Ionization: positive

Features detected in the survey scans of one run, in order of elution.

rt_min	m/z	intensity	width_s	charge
17.55	536.512	5.4e1	11	-
17.55	669.613	4.1e1	6	-
17.55	484.482	2.4e1	6	-
17.55	479.435	2.0e1	3	-
17.55	575.417	1.8e1	3	-
17.56	633.595	5.4e1	3	-
17.56	643.589	5.0e1	4	-
17.56	577.552	4.8e1	6	-
17.56	675.643	4.7e1	8	-
17.56	629.562	4.4e1	5	-
17.56	524.513	4.1e1	4	-
17.56	736.688	3.7e1	4	-
17.56	599.529	3.7e1	9	-
17.56	519.468	3.4e1	3	-
17.56	712.673	3.3e1	4	-
17.56	512.512	3.2e1	10	-
17.56	547.492	3.2e1	4	-
17.56	443.328	3.1e1	4	-
17.56	642.580	5.4e1	7	-
17.56	751.529	5.2e1	10	-
17.56	613.547	3.8e1	8	-
17.57	573.498	3.9e1	7	-
17.57	539.538	3.7e1	5	-
17.57	313.236	3.4e1	5	-
17.57	508.487	3.0e1	17	-
17.58	102.129	5.4e1	9	-
17.58	526.529	4.1e1	3	-
17.58	565.538	3.9e1	6	-
17.58	217.106	2.9e1	17	-
17.58	569.580	2.8e1	7	-
17.58	494.470	2.2e1	14	-
17.58	504.457	1.5e1	8	-
17.59	720.698	4.6e1	4	-
17.59	623.500	1.3e1	4	-
17.60	649.622	5.3e1	5	-
17.60	357.263	4.7e1	29	-
17.60	473.356	2.6e1	7	-
17.60	735.648	2.3e1	5	-
17.61	562.536	5.4e1	6	-
17.61	682.640	4.7e1	6	-
